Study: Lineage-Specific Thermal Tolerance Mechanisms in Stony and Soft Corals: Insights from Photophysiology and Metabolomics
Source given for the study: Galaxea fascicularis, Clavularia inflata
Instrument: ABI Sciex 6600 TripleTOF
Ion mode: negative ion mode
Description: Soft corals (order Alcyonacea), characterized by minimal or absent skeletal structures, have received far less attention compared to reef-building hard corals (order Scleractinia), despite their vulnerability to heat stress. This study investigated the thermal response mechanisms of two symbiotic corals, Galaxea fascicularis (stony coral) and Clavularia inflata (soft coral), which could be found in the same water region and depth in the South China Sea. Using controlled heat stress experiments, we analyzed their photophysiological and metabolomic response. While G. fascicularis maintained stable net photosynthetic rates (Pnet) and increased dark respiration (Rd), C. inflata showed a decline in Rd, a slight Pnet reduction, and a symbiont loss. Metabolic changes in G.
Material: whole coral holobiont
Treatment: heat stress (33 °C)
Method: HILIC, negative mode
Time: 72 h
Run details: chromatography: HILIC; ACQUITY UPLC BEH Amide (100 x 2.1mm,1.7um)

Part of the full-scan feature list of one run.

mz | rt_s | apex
613.228 | 143 | 2.4e4
779.559 | 143 | 1.4e4
788.540 | 143 | 1.1e4
702.456 | 143 | 6.9e3
898.578 | 143 | 6.6e3
873.588 | 143 | 5.5e3
618.410 | 143 | 4.1e3
943.557 | 143 | 3.9e3
905.559 | 143 | 3.7e3
545.285 | 143 | 3.3e3
241.057 | 143 | 3.0e3
317.077 | 143 | 2.6e3
986.597 | 143 | 2.5e3
353.232 | 143 | 3.4e4
541.262 | 143 | 1.2e4
770.495 | 143 | 1.1e4
604.258 | 143 | 8.4e3
874.584 | 143 | 8.4e3
670.211 | 143 | 6.4e3
607.182 | 143 | 4.8e3
594.360 | 143 | 4.0e3
621.381 | 144 | 2.1e4
202.027 | 144 | 1.9e4
784.546 | 144 | 1.8e4
374.991 | 144 | 8.7e3
197.031 | 144 | 8.2e3
159.014 | 144 | 3.7e3
190.036 | 144 | 3.4e3
648.459 | 144 | 3.3e3
285.045 | 144 | 3.3e3
219.005 | 144 | 3.2e3
354.159 | 144 | 2.9e3
122.975 | 144 | 2.9e3
219.977 | 144 | 2.7e3
850.259 | 144 | 2.6e3
283.026 | 144 | 2.4e3
772.510 | 145 | 3.2e4
1147.586 | 145 | 3.1e4
765.542 | 145 | 1.5e4
236.992 | 145 | 9.4e3
343.035 | 145 | 8.6e3
606.273 | 145 | 7.4e3
907.562 | 145 | 5.9e3
872.568 | 145 | 5.7e3
906.565 | 145 | 5.4e3
96.960 | 145 | 4.5e3
270.064 | 145 | 4.5e3
619.337 | 145 | 3.9e3
245.092 | 145 | 3.8e3
299.011 | 145 | 3.7e3
768.486 | 145 | 3.2e3
430.133 | 145 | 2.5e3
174.992 | 145 | 1.1e4
245.044 | 145 | 8.7e3
559.297 | 145 | 6.5e3
796.513 | 145 | 4.8e3
494.321 | 145 | 4.2e3
317.003 | 145 | 3.4e3
425.124 | 145 | 2.9e3
161.968 | 145 | 2.8e3
254.069 | 146 | 3.5e4
582.374 | 146 | 1.9e4
359.013 | 146 | 1.3e4
218.006 | 146 | 1.2e4
141.017 | 146 | 7.9e3
483.270 | 146 | 7.0e3
802.485 | 146 | 4.6e3
887.620 | 146 | 4.1e3
384.080 | 146 | 3.9e3
974.562 | 146 | 3.4e3
637.278 | 146 | 3.2e3
244.997 | 146 | 2.6e3
744.479 | 146 | 3.1e4
203.023 | 146 | 1.5e4
780.518 | 146 | 8.8e3
738.339 | 146 | 8.5e3
587.501 | 146 | 8.2e3
301.025 | 146 | 7.4e3
934.630 | 146 | 5.2e3
887.613 | 146 | 5.2e3
559.468 | 146 | 4.5e3
194.048 | 146 | 4.4e3
608.181 | 146 | 4.2e3
786.560 | 146 | 3.9e3
149.045 | 146 | 3.6e3
344.037 | 146 | 3.2e3
762.583 | 146 | 3.0e3
1174.607 | 146 | 2.8e3
786.493 | 146 | 2.7e3
345.035 | 146 | 2.7e3
647.368 | 146 | 2.6e3
964.681 | 147 | 1.8e4
846.603 | 147 | 1.6e4
774.524 | 147 | 1.3e4
1072.584 | 147 | 1.1e4
627.281 | 147 | 8.8e3
1039.542 | 147 | 8.2e3
848.574 | 147 | 8.0e3
423.978 | 147 | 5.4e3
1099.581 | 147 | 5.3e3
1032.555 | 147 | 4.9e3
800.538 | 147 | 4.8e3
962.660 | 147 | 3.8e3
1013.532 | 147 | 3.6e3
890.580 | 147 | 3.5e3
1055.527 | 147 | 3.2e3
983.568 | 148 | 2.9e4
351.216 | 148 | 2.5e4
935.568 | 148 | 1.3e4
1069.604 | 148 | 1.2e4
699.356 | 148 | 1.1e4
1009.583 | 148 | 1.1e4
568.396 | 148 | 8.6e3
191.019 | 148 | 8.3e3
577.239 | 148 | 7.7e3
579.250 | 148 | 6.9e3
507.439 | 148 | 6.8e3
978.660 | 148 | 6.5e3
759.381 | 148 | 2.9e3
681.346 | 148 | 2.7e3
259.018 | 148 | 2.6e3
211.060 | 148 | 2.4e3
226.996 | 148 | 2.0e4
218.024 | 148 | 1.9e4
802.553 | 148 | 1.2e4
495.439 | 148 | 1.1e4
1029.574 | 148 | 8.8e3
627.207 | 148 | 8.2e3
226.012 | 148 | 8.1e3
876.627 | 148 | 6.5e3
673.342 | 148 | 6.1e3
1165.591 | 148 | 4.7e3
176.980 | 148 | 4.3e3
228.007 | 148 | 4.0e3
939.648 | 148 | 3.9e3
710.553 | 148 | 3.1e3
629.214 | 148 | 2.8e3
716.448 | 148 | 2.8e3
912.606 | 149 | 2.7e4
1176.586 | 149 | 1.4e4
950.630 | 149 | 1.1e4
1003.559 | 149 | 1.0e4
381.190 | 149 | 9.1e3
698.553 | 149 | 8.3e3
391.210 | 149 | 7.4e3
192.958 | 149 | 6.9e3
1150.574 | 149 | 6.3e3
1188.586 | 149 | 5.4e3
337.122 | 149 | 4.9e3
466.110 | 149 | 4.9e3
389.204 | 149 | 4.9e3
1174.578 | 149 | 4.9e3
378.996 | 149 | 4.6e3
224.032 | 149 | 4.4e3
220.022 | 149 | 4.2e3
387.190 | 149 | 2.6e3
303.136 | 149 | 2.5e3
804.539 | 150 | 3.2e4
509.285 | 150 | 1.5e4
230.025 | 150 | 7.7e3
383.206 | 150 | 7.0e3
908.619 | 150 | 7.0e3
397.257 | 150 | 5.9e3
673.339 | 150 | 5.5e3
480.305 | 150 | 4.3e3
848.600 | 150 | 3.9e3
927.571 | 150 | 3.4e3
399.194 | 150 | 3.4e3
479.408 | 150 | 3.3e3
740.602 | 150 | 3.1e3
232.021 | 150 | 3.1e3
423.197 | 150 | 3.0e3
752.483 | 150 | 2.7e3
182.046 | 150 | 2.3e4
835.583 | 150 | 1.6e4
226.033 | 150 | 8.9e3
884.578 | 150 | 7.2e3
537.485 | 150 | 5.7e3
670.185 | 150 | 5.0e3
920.651 | 150 | 4.4e3
820.565 | 150 | 3.8e3
701.165 | 150 | 3.7e3
595.242 | 150 | 3.6e3
208.985 | 150 | 3.3e3
138.055 | 150 | 3.3e3
403.185 | 150 | 3.1e3
155.910 | 150 | 2.9e3
493.425 | 150 | 2.6e3
655.331 | 150 | 2.6e3
157.908 | 150 | 2.4e3
591.220 | 150 | 2.3e3
467.407 | 151 | 9.1e3
509.454 | 151 | 7.3e3
896.613 | 151 | 5.7e3
936.573 | 151 | 5.6e3
494.177 | 151 | 5.2e3
575.225 | 151 | 4.0e3
554.343 | 151 | 3.8e3
368.214 | 151 | 3.4e3
671.184 | 151 | 3.0e3
